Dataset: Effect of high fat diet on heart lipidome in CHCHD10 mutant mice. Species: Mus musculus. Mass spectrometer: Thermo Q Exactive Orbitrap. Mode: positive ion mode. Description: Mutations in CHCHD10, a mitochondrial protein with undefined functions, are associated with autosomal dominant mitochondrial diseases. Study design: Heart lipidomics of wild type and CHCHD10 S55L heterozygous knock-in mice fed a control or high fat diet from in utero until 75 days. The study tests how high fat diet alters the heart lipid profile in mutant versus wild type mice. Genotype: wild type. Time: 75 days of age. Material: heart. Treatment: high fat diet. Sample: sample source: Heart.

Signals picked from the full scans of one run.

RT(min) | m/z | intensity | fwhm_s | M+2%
20.80 | 345.3266 | 9.6e5 | 9 | -
20.80 | 645.5433 | 8.0e5 | 18 | -
20.80 | 647.5021 | 7.2e5 | 13 | -
20.80 | 647.6304 | 5.4e5 | 13 | -
20.80 | 625.5160 | 4.9e5 | 13 | -
20.80 | 795.6309 | 3.5e5 | 12 | -
20.80 | 678.5281 | 3.5e5 | 11 | -
20.82 | 846.6203 | 2.1e6 | 12 | 23
20.82 | 569.5404 | 1.8e6 | 9 | -
20.82 | 878.6374 | 6.1e5 | 11 | -
20.82 | 896.6354 | 5.4e5 | 13 | -
20.82 | 587.5507 | 3.3e5 | 6 | -
20.84 | 1198.0886 | 2.1e6 | 11 | -
20.84 | 918.7585 | 7.1e5 | 8 | -
20.84 | 706.5733 | 6.5e5 | 8 | -
20.84 | 1197.0863 | 5.1e5 | 9 | -
20.84 | 886.5863 | 4.3e5 | 11 | -
20.84 | 598.5407 | 4.0e5 | 8 | -
20.84 | 861.6837 | 2.8e5 | 8 | -
20.84 | 599.5445 | 2.8e5 | 7 | -
20.86 | 609.5333 | 1.8e6 | 12 | -
20.86 | 732.5850 | 1.7e6 | 19 | 14
20.86 | 784.6138 | 1.1e6 | 9 | -
20.86 | 844.6722 | 9.7e5 | 22 | -
20.86 | 810.1511 | 8.3e5 | 12 | -
20.86 | 633.6169 | 6.5e5 | 12 | -
20.86 | 845.7208 | 3.6e5 | 8 | -
20.86 | 648.5037 | 2.5e5 | 13 | -
20.88 | 808.6200 | 2.5e6 | 8 | -
20.88 | 877.6395 | 1.0e6 | 13 | -
20.88 | 864.6462 | 6.2e5 | 25 | -
20.88 | 1183.7952 | 3.6e5 | 11 | -
20.88 | 1056.2748 | 3.1e5 | 5 | -
20.88 | 1177.0850 | 3.1e5 | 13 | -
20.88 | 814.1231 | 2.7e5 | 8 | -
20.90 | 756.5894 | 5.6e6 | 11 | -
20.90 | 894.6273 | 1.7e6 | 14 | -
20.90 | 778.5719 | 1.6e6 | 11 | -
20.90 | 996.7336 | 6.4e5 | 9 | -
20.90 | 822.6576 | 6.2e5 | 8 | -
